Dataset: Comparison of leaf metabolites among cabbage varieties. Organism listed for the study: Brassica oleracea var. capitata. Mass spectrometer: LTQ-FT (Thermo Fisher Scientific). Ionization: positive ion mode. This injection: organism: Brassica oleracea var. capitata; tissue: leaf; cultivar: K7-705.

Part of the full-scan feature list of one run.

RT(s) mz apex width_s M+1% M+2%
1670 818.372 7.2e3 32 - -
1672 249.206 2.2e4 15 - -
1675 1126.688 7.9e3 32 - -
1677 308.000 1.7e4 13 - -
1677 199.029 1.2e4 24 - -
1677 1119.767 7.9e3 24 - -
1679 711.495 9.4e3 72 - -
1681 382.029 2.3e4 8 - -
1683 657.265 8.1e3 11 - -
1685 640.286 1.0e4 47 - -
1685 469.347 7.7e3 30 - -
1688 1101.735 1.0e4 26 - -
1688 267.236 9.0e3 24 - -
1690 224.185 2.1e4 29 - -
1692 378.039 5.3e4 73 - -
1692 239.212 1.1e4 37 - -
1692 540.603 1.1e4 21 - -
1692 469.339 1.1e4 39 - -
1694 199.029 1.1e4 15 - -
1694 812.419 1.1e4 37 - -
1694 686.484 9.3e3 19 - -
1694 378.017 7.6e3 57 - -
1696 1104.703 1.1e4 31 - -
1696 611.263 7.5e3 55 - -
1698 249.206 2.2e4 24 - -
1701 381.035 3.6e4 37 - -
1701 223.614 1.3e4 42 - -
1703 1147.757 1.0e4 50 - -
1703 1118.795 6.8e3 22 - -
1705 541.281 2.5e4 73 - -
1707 551.351 2.7e4 64 - -
1707 308.000 1.6e4 11 - -
1709 819.414 9.6e3 41 - -
1711 391.283 9.2e3 9 - -
1716 382.029 2.6e4 40 - -
1716 249.206 1.8e4 26 - -
1716 224.185 1.4e4 9 - -
1718 380.022 2.1e4 8 - -
1718 308.000 1.7e4 17 - -
1718 198.185 1.7e4 28 - -
1718 380.037 1.4e4 17 - -
1718 199.029 1.3e4 13 - -
1718 376.021 7.0e3 83 - -
1720 545.943 1.4e4 19 - -
1721 377.032 1.8e4 331 - -
1721 1123.717 1.0e4 87 - -
1721 811.439 8.8e3 44 - -
1723 142.097 1.1e4 11 - -
1723 1102.622 9.1e3 42 - -
1728 610.273 1.7e4 36 - -
1728 559.341 7.1e3 20 - -
1730 381.035 3.2e4 22 - -
1730 309.997 1.3e4 31 - -
1730 819.414 8.9e3 9 - -
1732 224.185 2.0e4 11 - -
1736 236.182 2.7e4 49 - -
1736 811.401 2.6e4 50 - -
1736 382.029 2.3e4 22 - -
1736 241.074 1.2e4 30 - -
1736 198.184 1.2e4 11 - -
1736 626.278 8.7e3 101 - -
1738 249.206 2.1e4 35 - -
1738 546.277 1.4e4 62 - -
1741 812.418 1.8e4 22 - -
1741 1124.600 9.8e3 44 - -
1743 224.185 1.9e4 28 - -
1743 612.288 1.2e4 55 - -
1743 1126.688 9.6e3 29 - -
1743 207.159 7.2e3 16 - -
1745 610.260 2.6e4 898 34 -
1745 198.185 1.9e4 31 - -
1745 493.117 9.0e3 29 - -
1745 311.994 6.9e3 21 - -
1749 611.287 4.9e4 794 - -
1749 818.872 8.9e3 19 - -
1751 811.902 1.3e4 48 - -
1751 1147.757 8.5e3 42 - -
1753 810.874 3.9e4 1634 - -
1756 382.029 3.3e4 26 - -
1756 142.097 1.1e4 43 - -
1760 1118.764 1.2e4 29 - -
1760 236.179 1.1e4 44 - -
1760 834.521 7.7e3 15 - -
1762 241.074 1.0e4 19 - -
1764 267.236 1.0e4 47 - -
1764 376.052 6.9e3 25 - -
1766 702.506 1.2e4 34 - -
1766 1123.753 8.4e3 13 - -
1769 469.353 5.2e4 18 - -
1769 381.035 3.5e4 35 - -
1769 812.418 1.3e4 40 - -
1771 241.074 1.3e4 31 - -
1771 811.439 1.3e4 40 - -
1771 1102.621 1.1e4 109 - -
1771 223.618 1.1e4 21 - -
1771 686.483 9.3e3 64 - -
1773 811.879 7.1e3 31 - -
1775 811.401 2.4e4 28 - -
1775 224.185 2.1e4 18 - -
1775 819.415 9.9e3 23 - -
1777 551.351 2.9e4 22 25 -
1777 540.603 9.3e3 20 - -
1777 711.496 7.8e3 35 - -
1777 235.173 7.3e3 28 - -
1781 381.035 3.4e4 22 - -
1783 726.325 9.4e3 43 - -
1785 324.207 1.3e4 19 - -
1785 1123.717 1.2e4 51 - -
1785 709.479 9.1e3 19 - -
1785 640.285 7.6e3 13 - -
1789 249.206 2.5e4 44 - -
1789 810.453 1.1e4 100 - -
1789 199.029 9.8e3 28 - -
1789 1141.656 9.7e3 26 - -
1789 1119.767 8.9e3 68 - -
1791 1123.598 1.5e4 114 - -
1791 391.284 1.0e4 125 - -
1791 469.339 7.0e3 57 - -
1796 818.914 2.3e4 26 - -
1796 308.000 1.8e4 79 - -
1796 198.185 1.7e4 28 - -
1796 224.185 1.6e4 19 - -
1796 469.348 1.0e4 11 - -
1800 266.233 5.3e4 13 - -
1800 381.035 3.4e4 29 - -
1804 540.621 6.8e3 16 - -
1807 843.453 1.0e4 28 - -
1809 382.029 2.8e4 62 - -
1809 224.185 1.9e4 15 - -
1809 1146.752 1.2e4 72 - -
1811 239.212 1.0e4 100 - -
1811 267.236 9.2e3 50 - -
1811 1101.762 7.7e3 42 - -
1813 545.943 1.2e4 29 - -
1815 468.176 2.1e4 9 - -
1820 378.039 5.4e4 96 18 -
1820 266.233 4.4e4 22 - -
1820 249.206 2.0e4 32 - -
1824 241.074 1.3e4 30 - -
1826 381.035 3.6e4 9 - -
1826 308.000 1.5e4 13 - -
1826 540.604 1.1e4 22 - -
1828 469.347 8.7e3 27 - -
1828 818.368 7.6e3 23 - -
1830 377.046 1.1e4 15 - -
1833 199.029 1.2e4 32 - -
1835 495.113 1.3e4 59 - -
1835 376.021 7.3e3 90 - -
1837 493.116 9.3e3 20 - -
1837 609.234 8.8e3 120 - -
1837 540.927 7.7e3 40 - -
1839 249.206 2.2e4 15 - -
1839 224.185 2.1e4 35 - -
1841 843.454 1.0e4 23 - -
1842 545.943 1.4e4 30 - -
1842 693.448 9.9e3 56 - -
1845 1124.601 1.0e4 62 - -
1847 810.954 1.0e4 39 - -
1847 728.521 7.4e3 14 - -
1847 818.870 7.2e3 23 - -
1850 241.074 1.4e4 23 - -
1852 379.029 1.3e4 73 - -
1854 381.035 3.4e4 34 - -
1854 686.483 1.4e4 16 - -
1854 324.207 1.0e4 12 - -
1856 704.522 1.3e4 34 - -
1856 811.901 1.2e4 13 - -
1858 244.190 3.7e4 9 - -
1858 224.185 1.8e4 16 - -
1858 469.339 6.8e3 10 - -
1860 541.281 3.4e4 45 - -
1860 546.278 1.3e4 31 - -
1860 626.278 1.1e4 65 - -
1860 142.097 9.6e3 20 - -
1860 1147.755 8.6e3 16 - -
1860 470.342 7.9e3 16 - -
1863 382.029 2.1e4 12 - -
1863 695.463 9.4e3 34 - -
1865 640.286 1.2e4 18 - -
1865 207.159 9.0e3 26 - -
1865 843.453 8.0e3 26 - -
1867 308.000 2.1e4 60 - -
1867 309.997 2.1e4 15 - -
1869 377.038 2.5e4 545 - -
1869 540.927 1.0e4 55 - -
1869 1118.763 8.9e3 20 - -
1871 381.035 3.4e4 25 - -
1872 1126.685 9.8e3 40 - -
1872 688.499 7.6e3 15 - -
1874 223.615 1.1e4 30 - -
1876 376.042 5.1e4 618 - -
1876 1118.794 7.8e3 57 - -
1878 380.022 2.4e4 473 - -
1878 380.037 1.9e4 26 - -
1878 199.029 9.6e3 50 - -
1880 224.185 1.7e4 29 - -
1880 249.206 1.7e4 12 - -
1880 611.303 7.8e3 25 - -
1882 811.877 8.9e3 32 - -
1884 309.997 1.4e4 10 - -
1884 1124.606 1.2e4 29 - -
1886 382.029 2.5e4 21 - -
1886 1123.717 1.1e4 33 - -
1886 730.537 7.8e3 12 - -
1890 608.267 1.6e4 17 - -
1890 704.523 1.0e4 12 - -
1890 1139.577 7.9e3 15 - -
1892 812.419 1.1e4 27 - -
1894 381.035 3.7e4 17 - -
1894 382.029 2.8e4 8 - -
1894 249.206 2.1e4 12 - -
1894 540.938 1.2e4 35 - -
1894 379.043 1.2e4 43 - -
1896 610.274 1.8e4 31 - -
1898 380.039 1.6e4 31 - -
1898 695.464 7.7e3 17 - -
1898 235.185 7.5e3 60 - -
1899 551.351 3.0e4 57 - -
1899 308.000 1.9e4 13 - -
1901 249.206 2.1e4 12 - -
1901 377.046 1.0e4 16 - -
1901 611.303 7.6e3 21 - -
1905 1126.685 9.7e3 8 - -
1907 1118.764 1.1e4 76 - -
1909 224.186 1.9e4 49 - -
1909 540.604 1.3e4 18 - -
1909 640.286 8.1e3 10 - -
1911 657.264 1.0e4 73 - -
1913 1146.754 1.6e4 27 - -
1915 381.035 3.6e4 37 - -
1915 241.074 1.1e4 20 - -
1917 142.097 7.9e3 12 - -
1919 382.029 2.6e4 16 - -
1919 249.206 2.3e4 31 - -
1919 239.211 8.4e3 18 - -
1919 376.020 7.0e3 49 - -
1921 308.000 1.7e4 25 - -
1921 324.207 8.8e3 24 - -
1923 495.176 1.5e4 20 - -
1923 726.505 1.4e4 28 - -
1923 612.290 1.2e4 39 - -
1927 551.853 2.2e4 155 - -
1927 198.185 1.3e4 66 - -
1927 579.270 9.2e3 14 - -
1929 1141.656 1.5e4 66 - -
1929 728.522 1.3e4 20 - -
1929 640.286 1.0e4 21 - -
1931 382.029 2.4e4 14 - -
1931 469.339 1.1e4 165 - -
1931 1147.756 8.0e3 24 - -
1933 309.997 1.6e4 101 - -
1933 378.017 7.5e3 39 - -
1937 1119.767 9.2e3 68 - -
1937 541.614 8.2e3 20 - -
1938 843.454 1.2e4 16 - -
1940 1119.656 7.9e3 16 - -
1944 266.233 4.8e4 18 - -
1948 382.029 2.8e4 16 - -
1948 1123.717 1.2e4 80 - -
1948 712.497 1.1e4 17 - -
1948 391.284 1.1e4 12 - -
1948 810.954 1.1e4 14 - -
1950 381.035 3.3e4 12 - -
1950 224.185 1.7e4 41 - -
1952 811.919 3.3e4 189 - -
1952 324.207 1.1e4 33 - -
1956 308.000 2.0e4 33 - -
1956 608.267 1.1e4 21 - -
1956 730.539 6.9e3 8 - -
1960 610.274 2.2e4 17 - -
1960 540.593 1.0e4 74 101 -
1962 308.000 2.0e4 21 - -
1964 551.351 2.9e4 25 - -
1964 207.159 8.6e3 29 - -
1964 671.465 7.2e3 12 - -
1966 1126.686 1.2e4 86 - -
1966 712.499 1.1e4 35 - -
1966 1101.767 7.3e3 35 - -
1968 380.039 1.6e4 23 - -
1970 378.039 5.1e4 74 - -
1970 382.029 2.4e4 23 - -
1970 249.206 2.3e4 43 - -
1970 626.279 1.0e4 76 - -
1972 610.296 1.5e4 19 - -
1972 382.038 8.2e3 25 - -
1973 611.262 1.0e4 29 - -
1973 811.440 8.3e3 93 - -
1975 241.074 1.3e4 56 - -
1981 381.035 3.6e4 29 - -
1981 708.467 1.1e4 29 - -
1981 338.341 9.2e3 37 - -
1981 1124.722 7.1e3 16 - -
1983 224.185 1.4e4 12 - -
1983 609.234 9.3e3 27 - -
1985 811.401 3.0e4 108 - -
1985 843.454 1.4e4 35 - -
1987 811.901 1.3e4 31 - -
1991 249.206 1.7e4 14 - -
1991 710.483 8.5e3 16 - -
1991 378.017 6.9e3 29 - -
1993 541.281 3.0e4 43 - -
1995 382.029 2.5e4 21 - -
1995 308.000 2.4e4 19 - -
1995 377.047 1.2e4 29 - -
1995 1124.602 9.0e3 35 - -
1997 207.159 7.2e3 17 - -
1999 309.997 1.4e4 16 - -
1999 812.417 1.1e4 31 - -
1999 142.097 7.2e3 14 - -
2001 378.040 5.0e4 11 - -
2001 224.185 2.1e4 12 - -
2001 380.037 1.6e4 8 - -
2001 819.414 1.3e4 97 - -
2001 1147.758 1.1e4 23 - -
2001 1123.749 9.5e3 21 - -
2001 657.264 8.2e3 13 - -
2003 1495.727 2.1e4 124 - -
2003 688.499 1.4e4 37 - -
2003 223.608 1.1e4 10 - -
2003 540.593 1.1e4 31 - -
2007 714.515 8.7e3 21 - -
2007 834.503 8.4e3 15 - -
2008 382.029 2.5e4 23 - -
2008 685.451 8.8e3 44 - -
2010 545.943 1.3e4 120 - -
2012 235.173 7.6e3 77 - -
2012 703.509 7.5e3 10 - -
2014 309.997 1.6e4 37 - -
2014 315.093 1.5e4 89 - -
2016 730.538 9.3e3 56 - -
2016 573.487 8.2e3 37 - -
2020 641.270 1.9e4 141 - -
2020 1124.723 8.9e3 27 - -
2022 249.206 1.9e4 10 - -
2022 695.464 1.1e4 58 - -
2022 811.877 8.7e3 60 - -
2022 235.185 7.4e3 67 - -
2024 610.305 1.4e4 176 - -
2026 308.000 2.2e4 21 - -
2028 726.390 8.0e3 23 - -
2030 609.302 2.9e4 823 - -
2030 316.282 2.6e4 9 - -
2030 611.276 7.1e3 13 - -
2031 1104.704 1.3e4 31 - -
2031 1146.753 1.3e4 71 - -
2031 812.420 1.1e4 11 - -
2031 267.236 1.1e4 32 - -
2031 1139.579 7.8e3 23 - -
2035 376.021 8.0e3 67 - -
2037 726.345 1.4e4 27 - -
2037 379.029 1.2e4 151 - -
2037 1120.651 8.1e3 38 - -
2039 376.042 4.9e4 23 - -
2041 382.029 2.3e4 11 - -
2041 224.185 1.6e4 15 - -
2043 811.903 1.5e4 19 - -
2043 712.499 1.2e4 58 - -
2043 728.365 9.1e3 67 - -
2047 223.611 9.3e3 30 - -
2049 835.533 1.2e4 13 - -
2049 469.347 9.9e3 29 - -
2049 378.018 8.1e3 15 - -
2050 241.074 9.4e3 17 - -
2050 540.927 8.7e3 17 - -
2052 380.037 1.9e4 27 - -
2052 308.000 1.7e4 25 - -
2052 1124.723 1.1e4 15 - -
2052 324.207 9.6e3 25 - -
2052 833.501 8.5e3 15 - -
2052 834.504 8.2e3 18 - -
2052 727.328 7.5e3 30 - -
2054 609.291 5.1e4 731 - -
2054 610.273 1.7e4 31 - -
2056 1101.630 1.3e4 33 - -
2058 378.040 5.0e4 13 - -
2058 1495.736 1.5e4 12 - -
2058 626.278 1.1e4 12 - -
2058 540.958 6.8e3 33 - -
2062 376.043 4.9e4 14 - -
2062 249.206 2.4e4 23 - -
2062 1118.763 1.3e4 19 - -
2062 1125.605 8.5e3 12 - -
2064 224.185 1.5e4 29 - -
2066 685.466 7.9e3 14 - -
2068 309.997 1.8e4 41 - -
2070 382.029 2.8e4 27 - -
2072 812.421 1.1e4 18 - -
2072 1101.765 7.5e3 43 - -
2072 611.263 6.9e3 33 - -
2074 1121.731 2.3e4 26 - -
2074 843.454 2.2e4 24 - -
2076 241.074 1.0e4 20 - -
2078 834.407 8.7e3 22 - -
2080 612.208 2.3e4 170 - -
2080 726.376 1.3e4 35 - -
2080 1147.756 1.1e4 24 - -
2080 609.236 9.3e3 83 - -
2080 702.474 7.2e3 22 - -
2082 376.043 4.7e4 16 - -
2082 308.000 2.1e4 50 - -
